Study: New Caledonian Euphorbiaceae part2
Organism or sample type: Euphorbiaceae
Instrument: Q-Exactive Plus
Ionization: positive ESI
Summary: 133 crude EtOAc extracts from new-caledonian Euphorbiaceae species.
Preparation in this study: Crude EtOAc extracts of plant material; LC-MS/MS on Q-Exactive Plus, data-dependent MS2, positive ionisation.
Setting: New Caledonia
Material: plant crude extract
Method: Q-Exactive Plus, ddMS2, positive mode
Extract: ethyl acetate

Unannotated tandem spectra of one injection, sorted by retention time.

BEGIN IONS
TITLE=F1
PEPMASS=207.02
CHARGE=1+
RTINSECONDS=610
95.061 66
115.964 999
116.972 46
123.092 44
133.975 205
137.082 243
161.082 57
165.114 45
179.093 61
189.114 43
END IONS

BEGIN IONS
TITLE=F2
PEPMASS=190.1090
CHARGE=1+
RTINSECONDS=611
67.030 208
80.050 302
107.061 508
122.071 275
148.087 872
149.082 999
150.090 395
163.098 238
173.082 230
190.108 850
END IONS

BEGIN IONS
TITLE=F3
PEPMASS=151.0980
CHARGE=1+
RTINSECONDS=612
67.030 86
68.050 100
69.045 101
83.061 85
109.077 145
110.072 474
111.079 836
124.087 168
134.071 119
151.098 999
END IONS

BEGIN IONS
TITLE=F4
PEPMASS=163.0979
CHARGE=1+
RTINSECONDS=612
54.035 802
72.938 65
81.045 659
95.061 117
113.964 258
121.064 67
121.076 69
122.072 920
136.087 480
163.098 999
END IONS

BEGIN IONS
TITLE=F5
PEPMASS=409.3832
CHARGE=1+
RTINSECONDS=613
81.070 619
95.086 999
107.086 177
109.101 557
121.101 203
123.117 339
135.117 262
137.133 681
149.132 294
163.148 190
END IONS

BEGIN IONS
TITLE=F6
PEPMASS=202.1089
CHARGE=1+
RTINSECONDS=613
63.937 59
79.030 58
93.045 67
120.056 177
121.064 51
134.071 54
161.082 999
162.089 62
179.093 56
202.109 183
END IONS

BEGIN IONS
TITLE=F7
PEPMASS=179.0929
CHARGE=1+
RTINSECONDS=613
56.014 567
95.061 293
97.040 266
97.077 88
110.072 139
136.087 245
137.082 999
138.102 156
162.102 126
179.093 223
END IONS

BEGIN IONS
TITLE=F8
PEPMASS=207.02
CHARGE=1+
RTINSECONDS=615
95.061 41
112.087 44
115.964 999
116.973 44
133.975 192
137.082 180
148.087 40
161.082 40
165.113 48
179.093 36
END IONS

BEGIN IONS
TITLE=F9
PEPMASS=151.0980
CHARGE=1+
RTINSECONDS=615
67.030 80
68.050 92
69.045 87
83.061 81
109.076 139
110.072 465
111.079 813
124.087 153
134.071 112
151.098 999
END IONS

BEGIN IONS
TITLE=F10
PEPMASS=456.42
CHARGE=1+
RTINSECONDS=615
57.070 38
60.045 143
71.086 42
81.070 258
85.102 42
93.070 54
95.086 63
97.102 36
320.794 41
456.420 999
END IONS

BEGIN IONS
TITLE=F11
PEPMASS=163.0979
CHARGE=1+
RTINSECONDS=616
54.035 757
72.938 62
81.045 600
95.061 128
113.964 252
121.076 68
122.071 850
123.079 77
136.087 504
163.098 999
END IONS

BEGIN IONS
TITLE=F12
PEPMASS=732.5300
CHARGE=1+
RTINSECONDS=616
164.083 109
165.091 999
185.096 98
203.107 178
205.122 99
217.122 60
227.107 64
287.164 67
428.365 126
671.502 61
END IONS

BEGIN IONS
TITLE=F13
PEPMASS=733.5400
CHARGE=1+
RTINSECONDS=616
164.083 127
165.091 999
166.094 124
177.091 52
203.107 140
204.112 55
205.122 92
217.122 64
428.365 122
733.543 548
END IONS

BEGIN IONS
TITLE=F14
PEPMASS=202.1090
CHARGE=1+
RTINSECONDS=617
79.030 55
93.045 54
120.056 193
121.064 46
134.071 45
161.082 999
162.089 59
175.097 43
179.093 61
202.109 169
END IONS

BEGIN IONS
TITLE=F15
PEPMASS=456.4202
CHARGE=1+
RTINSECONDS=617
60.045 200
70.066 70
71.086 51
81.070 327
93.070 62
95.086 89
107.086 60
147.117 52
161.133 52
456.420 999
END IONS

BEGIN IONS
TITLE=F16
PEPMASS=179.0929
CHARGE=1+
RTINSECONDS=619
56.014 618
95.061 300
97.040 331
110.072 136
112.087 82
136.087 248
137.082 999
138.103 143
162.102 116
179.093 233
END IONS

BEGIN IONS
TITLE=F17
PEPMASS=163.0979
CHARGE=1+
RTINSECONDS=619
54.035 923
72.938 74
81.045 644
95.061 133
113.964 240
121.064 73
122.071 964
123.080 66
136.087 544
163.098 999
END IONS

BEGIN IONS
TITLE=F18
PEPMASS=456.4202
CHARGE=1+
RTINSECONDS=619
57.071 42
60.045 139
69.070 44
70.066 62
71.086 48
81.070 245
93.070 59
95.086 66
147.117 45
456.420 999
END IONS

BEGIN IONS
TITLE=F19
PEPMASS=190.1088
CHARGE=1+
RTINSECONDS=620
67.030 203
80.050 313
107.061 490
108.056 202
122.071 267
148.087 710
149.082 999
150.090 440
163.098 238
190.108 754
END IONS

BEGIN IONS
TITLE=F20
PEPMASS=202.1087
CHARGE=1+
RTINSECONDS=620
63.901 77
79.030 54
93.045 74
120.056 190
121.064 56
134.071 53
161.082 999
162.090 54
179.093 62
202.109 222
END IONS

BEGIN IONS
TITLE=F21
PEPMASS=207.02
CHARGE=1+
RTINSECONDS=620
95.061 55
115.964 999
133.975 211
137.082 189
148.087 43
161.082 42
165.114 41
179.094 48
184.002 39
189.113 53
END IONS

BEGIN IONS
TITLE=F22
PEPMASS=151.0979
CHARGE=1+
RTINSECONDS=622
67.030 80
68.050 99
69.045 104
83.061 73
109.076 140
110.072 467
111.079 840
124.087 160
134.071 109
151.098 999
END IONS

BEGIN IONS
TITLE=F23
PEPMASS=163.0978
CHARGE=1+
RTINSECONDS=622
54.035 752
81.045 580
95.061 131
113.964 241
121.064 78
121.076 67
122.072 860
123.080 68
136.087 477
163.098 999
END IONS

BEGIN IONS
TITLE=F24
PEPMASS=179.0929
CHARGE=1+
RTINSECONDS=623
56.014 891
95.061 267
97.040 458
97.076 99
110.072 172
136.087 254
137.082 999
138.103 193
162.102 164
179.093 267
END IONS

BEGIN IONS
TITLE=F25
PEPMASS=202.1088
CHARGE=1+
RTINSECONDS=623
79.030 58
93.045 67
120.056 172
121.064 43
134.071 54
161.082 999
162.089 57
175.097 43
179.093 50
202.109 165
END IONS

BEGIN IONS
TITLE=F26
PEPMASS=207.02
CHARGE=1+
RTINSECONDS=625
95.061 43
112.087 34
115.964 999
116.972 29
124.087 28
133.975 215
137.082 177
148.087 31
165.114 39
189.113 32
END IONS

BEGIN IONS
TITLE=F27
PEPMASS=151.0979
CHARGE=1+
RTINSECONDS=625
67.030 79
68.050 85
69.045 90
83.061 82
109.076 165
110.072 470
111.079 840
124.087 168
134.071 110
151.098 999
END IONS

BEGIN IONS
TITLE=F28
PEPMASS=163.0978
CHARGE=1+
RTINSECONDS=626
54.035 824
81.045 606
95.061 112
113.964 275
121.064 66
121.076 68
122.072 883
123.080 64
136.087 499
163.098 999
END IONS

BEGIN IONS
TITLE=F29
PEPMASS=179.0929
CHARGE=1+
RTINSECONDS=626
56.014 673
95.061 296
97.040 354
97.076 77
110.072 146
136.087 202
137.082 999
138.103 129
162.103 86
179.093 235
END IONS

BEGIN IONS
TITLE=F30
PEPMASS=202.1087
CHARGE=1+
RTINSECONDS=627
79.029 50
93.045 72
120.056 164
121.064 51
134.072 45
161.082 999
162.090 56
175.098 45
179.093 52
202.109 202
END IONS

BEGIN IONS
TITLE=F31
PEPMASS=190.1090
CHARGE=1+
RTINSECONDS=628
67.030 247
80.050 314
107.061 572
108.056 200
122.071 222
148.087 836
149.082 999
150.090 409
163.098 233
190.108 671
END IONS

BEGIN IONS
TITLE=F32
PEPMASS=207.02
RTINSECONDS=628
95.061 37
115.964 999
116.972 26
133.975 208
137.082 148
161.082 28
165.114 35
179.093 35
184.002 25
189.114 27
END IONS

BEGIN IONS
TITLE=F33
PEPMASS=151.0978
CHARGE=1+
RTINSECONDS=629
67.030 97
68.050 83
69.045 101
83.061 70
109.077 146
110.072 474
111.079 864
124.087 166
134.071 113
151.098 999
END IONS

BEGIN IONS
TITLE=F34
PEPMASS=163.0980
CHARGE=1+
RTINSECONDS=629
54.035 865
72.938 79
81.045 615
95.061 129
113.964 269
121.064 82
122.072 922
123.080 74
136.087 513
163.098 999
END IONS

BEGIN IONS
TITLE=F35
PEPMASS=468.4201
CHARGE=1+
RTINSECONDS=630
69.071 816
81.070 999
84.081 564
93.070 319
95.086 535
107.086 353
109.101 291
121.101 215
152.143 201
468.422 243
END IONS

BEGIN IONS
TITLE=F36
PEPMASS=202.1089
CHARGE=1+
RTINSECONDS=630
63.974 50
79.030 59
93.045 50
120.056 184
134.071 65
161.082 999
162.089 62
175.098 48
179.093 53
202.109 220
END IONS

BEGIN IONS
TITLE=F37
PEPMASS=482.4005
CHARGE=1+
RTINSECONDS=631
64.018 256
69.071 665
81.071 999
93.070 302
95.086 475
107.086 320
109.102 237
121.101 190
135.117 172
482.405 205
END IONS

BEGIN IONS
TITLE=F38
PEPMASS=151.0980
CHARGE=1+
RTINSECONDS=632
67.030 91
68.050 104
69.045 113
83.061 77
109.077 139
110.072 463
111.080 855
124.087 164
134.071 113
151.098 999
END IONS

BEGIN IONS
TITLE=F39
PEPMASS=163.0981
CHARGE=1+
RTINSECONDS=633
54.035 708
81.045 563
95.061 138
113.964 242
121.064 68
121.076 74
122.071 848
123.080 71
136.087 490
163.098 999
END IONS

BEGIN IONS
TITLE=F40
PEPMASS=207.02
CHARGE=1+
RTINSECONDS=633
95.061 31
110.072 31
112.087 31
115.964 999
133.975 188
137.082 167
148.087 36
164.118 31
179.092 35
189.112 41
END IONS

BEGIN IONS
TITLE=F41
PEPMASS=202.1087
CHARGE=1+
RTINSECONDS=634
79.030 55
93.045 59
120.056 190
121.064 48
134.071 52
161.082 999
162.089 64
175.098 48
179.093 60
202.109 201
END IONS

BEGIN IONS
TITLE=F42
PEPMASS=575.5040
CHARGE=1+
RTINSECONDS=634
57.071 695
67.055 772
69.071 346
71.086 475
81.070 954
83.086 350
85.102 282
93.070 236
95.086 999
109.101 387
END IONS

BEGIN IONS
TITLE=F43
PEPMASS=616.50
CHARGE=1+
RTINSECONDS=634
69.070 619
81.070 999
89.060 903
95.086 752
219.245 653
323.963 637
END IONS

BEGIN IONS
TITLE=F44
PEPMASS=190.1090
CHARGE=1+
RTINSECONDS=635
67.030 259
80.050 287
107.061 658
108.056 226
122.072 228
148.087 963
149.082 999
150.090 404
173.082 234
190.108 806
END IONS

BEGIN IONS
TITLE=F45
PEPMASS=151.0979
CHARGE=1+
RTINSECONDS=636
67.030 96
68.050 89
69.045 96
83.061 90
109.076 133
110.072 477
111.079 856
124.087 162
134.071 115
151.098 999
END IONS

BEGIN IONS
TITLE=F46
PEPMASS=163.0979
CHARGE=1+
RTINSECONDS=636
54.035 777
81.045 582
95.061 134
113.964 214
121.064 76
121.076 64
122.072 880
123.080 65
136.087 503
163.098 999
END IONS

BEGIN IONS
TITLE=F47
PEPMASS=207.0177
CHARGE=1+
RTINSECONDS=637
95.061 38
110.072 28
115.964 999
116.972 33
133.975 177
137.082 149
161.082 35
165.114 26
179.093 28
189.114 36
END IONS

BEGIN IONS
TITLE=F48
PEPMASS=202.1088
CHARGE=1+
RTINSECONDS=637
63.975 53
79.030 60
93.045 60
120.056 173
121.064 47
134.071 50
161.082 999
162.089 51
179.093 53
202.109 186
END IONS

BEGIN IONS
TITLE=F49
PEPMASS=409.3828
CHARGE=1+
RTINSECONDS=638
81.070 405
95.086 999
107.086 227
109.101 781
121.101 296
123.117 407
135.117 332
137.133 456
149.132 386
163.148 336
END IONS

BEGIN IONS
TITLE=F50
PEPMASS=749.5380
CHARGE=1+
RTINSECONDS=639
69.071 7
85.077 12
109.101 10
240.208 6
307.176 6
353.016 7
538.773 7
629.079 8
744.712 8
749.533 999
END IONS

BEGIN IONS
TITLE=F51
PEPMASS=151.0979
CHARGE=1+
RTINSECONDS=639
67.030 93
68.050 99
69.045 90
83.061 76
109.077 135
110.072 483
111.079 834
124.087 162
134.071 104
151.098 999
END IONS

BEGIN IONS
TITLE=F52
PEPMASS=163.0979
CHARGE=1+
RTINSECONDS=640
54.035 827
81.045 615
95.061 116
113.964 208
121.064 80
121.076 63
122.071 927
123.079 74
136.087 493
163.098 999
END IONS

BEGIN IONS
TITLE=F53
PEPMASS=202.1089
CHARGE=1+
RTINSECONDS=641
79.030 59
93.045 60
120.056 188
121.064 43
134.071 63
161.082 999
162.089 51
175.098 46
179.093 53
202.109 182
END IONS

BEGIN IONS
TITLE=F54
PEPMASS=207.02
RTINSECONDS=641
95.061 35
115.964 999
133.975 203
137.082 152
148.087 32
156.991 29
164.118 29
165.113 28
179.092 26
184.002 37
END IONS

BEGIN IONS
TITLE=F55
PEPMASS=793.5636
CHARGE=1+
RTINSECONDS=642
85.076 999
95.086 482
109.101 609
386.255 449
635.408 506
END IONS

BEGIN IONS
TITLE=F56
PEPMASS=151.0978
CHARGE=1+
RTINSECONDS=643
67.030 70
68.050 81
69.045 86
83.061 89
109.076 154
110.072 413
111.079 820
124.087 151
134.071 102
151.098 999
END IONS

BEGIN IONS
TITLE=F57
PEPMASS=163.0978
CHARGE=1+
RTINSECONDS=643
54.035 883
81.045 641
95.061 111
112.967 65
113.964 311
122.071 999
123.080 69
131.974 64
136.087 504
163.098 984
END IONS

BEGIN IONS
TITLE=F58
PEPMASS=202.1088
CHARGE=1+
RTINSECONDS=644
63.978 57
79.030 51
93.045 56
120.056 174
134.071 49
161.082 999
162.089 51
175.098 38
179.093 53
202.109 151
END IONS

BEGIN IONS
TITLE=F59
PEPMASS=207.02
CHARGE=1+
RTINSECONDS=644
95.061 51
115.964 999
116.972 38
124.087 34
133.975 195
137.082 155
148.087 41
165.114 34
179.093 38
189.114 34
END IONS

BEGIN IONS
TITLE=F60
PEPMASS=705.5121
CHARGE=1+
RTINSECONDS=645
69.071 7
71.086 7
81.071 10
83.086 8
85.077 7
95.086 9
121.102 8
133.101 8
135.116 7
705.509 999
END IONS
